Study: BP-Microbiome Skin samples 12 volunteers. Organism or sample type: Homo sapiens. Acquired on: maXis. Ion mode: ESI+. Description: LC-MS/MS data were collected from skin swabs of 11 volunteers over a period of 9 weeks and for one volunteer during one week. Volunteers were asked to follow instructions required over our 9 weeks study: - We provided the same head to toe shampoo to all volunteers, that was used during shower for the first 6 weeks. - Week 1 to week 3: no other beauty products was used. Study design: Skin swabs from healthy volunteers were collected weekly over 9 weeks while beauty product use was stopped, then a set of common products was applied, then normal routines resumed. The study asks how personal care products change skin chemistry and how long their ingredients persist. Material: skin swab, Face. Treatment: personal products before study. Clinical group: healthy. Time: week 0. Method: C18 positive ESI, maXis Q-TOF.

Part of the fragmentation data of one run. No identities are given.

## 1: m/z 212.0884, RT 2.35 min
m/z 115.084   44 / 124.082   46 / 130.085   100 / 131.933   42 / 137.137   64 / 143.159   6 / 152.065   56 / 153.092   49 / 153.173   19 / 163.074   50 / 169.945   68 / 171.097   53 / 171.959   53 / 177.083   52 / 185.985   40 / 193.925   37 / 195.011   43 / 195.118   65 / 206.194   36.

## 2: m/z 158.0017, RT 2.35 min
m/z 95.975   36 / 97.989   38 / 115.048   11 / 126.027   55 / 135.059   35 / 140.977   20 / 141.087   100 / 141.955   27 / 144.002   18 / 148.059   57.

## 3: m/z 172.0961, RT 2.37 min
m/z 87.044   68 / 109.103   61 / 114.092   48 / 148.059   57 / 149.940   43 / 155.001   37 / 172.098   100.

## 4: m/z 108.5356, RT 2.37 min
m/z 86.006   59 / 87.004   57 / 89.968   100 / 96.008   66 / 98.013   39 / 106.033   56.

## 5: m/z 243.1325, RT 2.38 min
m/z 86.099   34 / 93.068   25 / 94.078   37 / 97.066   9 / 129.065   65 / 132.102   86 / 143.104   27 / 146.961   36 / 177.978   29 / 179.104   27 / 183.063   25 / 184.073   39 / 184.970   31 / 185.021   25 / 185.078   23 / 186.099   31 / 197.126   100 / 198.046   12 / 198.133   27 / 225.127   39 / 243.134   93.

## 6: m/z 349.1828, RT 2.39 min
m/z 86.094   17 / 93.058   5 / 122.044   16 / 153.057   14 / 153.993   18 / 185.075   17 / 185.138   17 / 192.907   17 / 225.969   18 / 227.238   13 / 233.170   10 / 234.003   16 / 237.063   12 / 239.130   9 / 245.072   15 / 268.053   12 / 268.193   6 / 275.885   17 / 284.017   12 / 289.142   11 / 290.113   20 / 291.975   21 / 297.120   13 / 298.984   14 / 305.040   8 / 307.073   17 / 308.354   19 / 311.139   10 / 312.121   6 / 337.873   15 / 347.144   14 / 349.182   100.

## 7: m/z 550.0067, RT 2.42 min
m/z 115.961   35 / 133.965   36 / 194.998   19 / 246.999   23 / 247.925   22 / 251.093   22 / 261.146   18 / 269.934   26 / 319.846   19 / 322.825   21 / 343.907   21 / 362.893   32 / 372.108   20 / 376.843   26 / 394.784   23 / 413.017   21 / 416.815   18 / 418.119   28 / 422.141   26 / 431.951   22 / 433.088   18 / 436.520   30 / 439.132   32 / 466.468   28 / 472.935   28 / 473.497   26 / 492.166   19 / 492.263   21 / 526.991   100 / 527.504   25 / 527.998   23 / 529.487   23 / 531.997   32 / 537.504   25 / 538.505   18 / 548.266   26.

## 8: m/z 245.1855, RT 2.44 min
m/z 86.096   77 / 97.991   42 / 147.120   34 / 185.021   33 / 192.968   48 / 198.114   30 / 198.954   37 / 199.153   14 / 201.048   66 / 201.077   27 / 203.035   40 / 208.105   38 / 209.122   29 / 215.071   36 / 221.045   35 / 245.182   100.

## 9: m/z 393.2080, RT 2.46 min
m/z 119.050   25 / 120.080   26 / 149.026   13 / 185.192   5 / 209.079   14 / 231.099   14 / 239.850   6 / 251.122   14 / 267.864   22 / 294.877   24 / 329.178   11 / 331.216   16 / 334.800   23 / 352.924   15 / 354.109   24 / 362.704   24 / 372.891   17 / 393.207   100.

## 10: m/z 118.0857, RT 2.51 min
m/z 90.946   19 / 118.086   100.

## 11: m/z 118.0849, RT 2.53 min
m/z 82.893   10 / 96.014   22 / 99.047   20 / 99.947   18 / 100.076   18 / 118.086   100.

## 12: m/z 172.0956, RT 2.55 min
m/z 125.096   21 / 125.983   22 / 130.965   26 / 131.931   23 / 147.968   16 / 148.974   27 / 149.955   23 / 162.029   25 / 169.955   21 / 172.097   100.

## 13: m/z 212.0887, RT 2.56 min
m/z 97.991   30 / 119.059   38 / 130.092   28 / 133.084   33 / 134.985   33 / 137.058   33 / 139.120   27 / 151.975   31 / 153.089   22 / 157.090   44 / 167.999   8 / 177.109   37 / 177.904   12 / 189.020   49 / 190.110   42 / 194.939   10 / 195.095   29 / 195.124   47 / 212.089   100.

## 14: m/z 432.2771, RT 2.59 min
m/z 82.088   4 / 131.001   24 / 133.086   48 / 159.082   29 / 166.836   12 / 177.114   52 / 184.076   30 / 221.142   24 / 244.071   18 / 281.977   27 / 304.797   24 / 310.172   30 / 311.195   39 / 336.220   35 / 346.204   33 / 348.156   34 / 350.169   44 / 361.796   19 / 375.983   4 / 386.803   31 / 415.251   46 / 416.239   24 / 417.246   35 / 417.343   50 / 432.276   100.

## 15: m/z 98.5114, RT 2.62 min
m/z 81.638   24 / 88.020   17 / 90.527   23 / 98.510   100.

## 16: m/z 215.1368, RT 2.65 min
m/z 95.083   47 / 126.130   47 / 138.839   26 / 149.019   55 / 152.991   31 / 153.062   67 / 154.122   94 / 155.125   62 / 172.134   100 / 173.136   89 / 174.138   42 / 175.139   58 / 181.078   37 / 183.061   49 / 183.171   10 / 194.959   74 / 197.078   69 / 197.133   53 / 197.935   49 / 199.063   33.

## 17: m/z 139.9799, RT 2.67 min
m/z 79.023   39 / 82.025   52 / 98.954   32 / 102.966   18 / 113.961   34 / 116.967   60 / 117.966   22 / 120.982   34 / 121.041   27 / 121.970   22 / 130.989   30 / 139.983   100.

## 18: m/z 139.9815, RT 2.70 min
m/z 82.030   42 / 93.037   35 / 102.971   44 / 115.911   44 / 115.964   31 / 116.966   56 / 121.034   23 / 121.970   29 / 122.051   33 / 126.966   38 / 128.033   38 / 139.980   100.

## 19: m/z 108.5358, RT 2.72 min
m/z 75.985   5 / 87.004   100 / 90.946   46 / 96.012   23 / 97.027   61 / 98.011   42.

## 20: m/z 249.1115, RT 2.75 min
m/z 95.087   55 / 121.100   59 / 141.078   42 / 153.072   31 / 159.078   100 / 161.065   39 / 170.012   28 / 172.053   32 / 172.100   42 / 175.086   38 / 191.023   46 / 199.074   29 / 201.054   44 / 213.122   40 / 213.148   39 / 214.922   50 / 215.126   19 / 226.950   55 / 227.058   6 / 231.052   46 / 231.126   32 / 232.109   60 / 232.156   51.

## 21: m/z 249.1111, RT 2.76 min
m/z 144.083   58 / 153.119   55 / 170.074   34 / 173.064   87 / 179.102   80 / 190.058   75 / 208.972   48 / 213.105   54 / 231.120   90 / 235.062   61 / 235.230   8 / 249.109   100.

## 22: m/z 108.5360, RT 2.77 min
m/z 84.302   24 / 87.004   27 / 93.055   19 / 97.023   9 / 97.512   17 / 97.531   17 / 98.512   100 / 98.527   29 / 99.162   9 / 99.512   22 / 104.526   18 / 106.519   19.

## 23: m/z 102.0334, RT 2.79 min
m/z 79.018   46 / 81.038   34 / 88.022   100 / 97.029   45.

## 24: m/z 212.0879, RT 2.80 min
m/z 97.991   32 / 128.952   19 / 130.080   34 / 155.145   21 / 171.975   18 / 175.030   14 / 190.966   16 / 195.124   22 / 199.055   24 / 202.104   13 / 212.086   100.

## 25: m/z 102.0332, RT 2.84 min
m/z 79.016   100 / 88.021   98.

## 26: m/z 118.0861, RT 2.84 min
m/z 106.033   28 / 118.086   100.

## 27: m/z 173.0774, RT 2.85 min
m/z 95.046   35 / 114.088   27 / 117.953   26 / 131.930   38 / 143.035   32 / 150.974   40 / 153.087   43 / 155.973   27 / 157.047   82 / 168.982   34 / 173.080   100.

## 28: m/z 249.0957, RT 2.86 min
m/z 100.082   3 / 111.007   6 / 115.036   14 / 116.037   6 / 122.101   7 / 133.052   9 / 139.001   5 / 144.054   8 / 151.091   4 / 157.025   5 / 157.048   100 / 158.049   11 / 167.032   6 / 172.092   4 / 175.058   30 / 177.067   4 / 188.084   5 / 190.022   5 / 203.051   10 / 203.090   19 / 204.090   5 / 206.914   6 / 213.073   9 / 213.105   6 / 218.995   8 / 228.030   4 / 231.081   5 / 231.126   6 / 232.158   7.

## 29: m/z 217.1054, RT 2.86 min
m/z 105.034   34 / 130.998   27 / 155.066   28 / 157.929   44 / 158.075   30 / 158.975   39 / 167.132   4 / 173.082   44 / 173.108   39 / 175.028   33 / 176.089   37 / 183.007   33 / 188.130   38 / 212.948   18 / 214.139   14 / 214.209   8 / 217.103   100.

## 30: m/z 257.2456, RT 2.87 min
m/z 133.091   35 / 159.077   46 / 161.099   16 / 170.915   25 / 175.094   12 / 176.058   43 / 177.165   40 / 179.997   38 / 188.996   41 / 210.060   41 / 217.149   35 / 237.231   75 / 253.749   23 / 257.244   100.

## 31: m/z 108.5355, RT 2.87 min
m/z 87.004   46 / 90.949   28 / 96.008   26 / 97.515   14 / 98.512   100 / 100.192   5.

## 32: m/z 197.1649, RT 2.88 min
m/z 126.966   19 / 133.086   23 / 137.130   38 / 138.063   19 / 138.133   17 / 149.019   12 / 151.145   4 / 154.168   12 / 154.962   14 / 157.861   23 / 173.959   15 / 180.838   5 / 181.121   14 / 181.156   17 / 197.164   100.

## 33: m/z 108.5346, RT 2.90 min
m/z 81.939   100 / 87.003   73 / 92.079   45 / 96.014   15.

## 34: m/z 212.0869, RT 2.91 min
m/z 97.991   47 / 105.032   59 / 125.992   100 / 130.086   47 / 131.972   27 / 143.997   30 / 144.014   56 / 149.942   17 / 153.079   22 / 182.996   43 / 188.002   47 / 189.975   32 / 193.159   36 / 195.116   80 / 199.108   47 / 202.259   17 / 208.057   33 / 212.089   46.

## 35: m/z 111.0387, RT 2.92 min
m/z 74.973   18 / 79.019   22 / 87.005   70 / 88.003   23 / 88.023   73 / 90.008   24 / 94.031   12 / 96.012   28 / 97.028   85 / 99.012   100 / 100.027   53 / 100.100   12 / 102.033   30.

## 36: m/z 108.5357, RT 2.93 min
m/z 90.944   38 / 92.557   32 / 97.512   42 / 98.512   100 / 105.295   28 / 108.535   40.

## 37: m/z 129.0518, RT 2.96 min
m/z 81.958   96 / 92.936   80 / 98.511   46 / 129.051   100.

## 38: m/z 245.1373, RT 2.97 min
m/z 82.025   61 / 85.028   56 / 87.047   100 / 103.955   34 / 112.075   38 / 117.067   33 / 120.054   17 / 120.080   40 / 125.092   45 / 126.101   48 / 143.102   39 / 165.085   28 / 169.021   49 / 171.098   57 / 172.099   33 / 173.985   35 / 181.084   31 / 183.104   43 / 183.147   46 / 184.130   39 / 185.105   41 / 186.111   40 / 189.108   39 / 209.130   35 / 214.031   31 / 221.148   47 / 226.136   21 / 227.128   63 / 229.211   36 / 232.979   45 / 245.138   70.

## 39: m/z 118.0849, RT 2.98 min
m/z 99.961   41 / 113.963   34 / 118.085   100.

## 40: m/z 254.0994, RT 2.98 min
m/z 85.099   37 / 87.047   32 / 155.971   30 / 161.986   35 / 171.139   26 / 172.095   100 / 173.095   26 / 173.949   21 / 174.109   52 / 178.814   15 / 195.150   14 / 196.054   32 / 210.117   8 / 210.155   24 / 213.070   10 / 217.196   21 / 229.955   29 / 231.008   24 / 239.192   46 / 254.098   36.
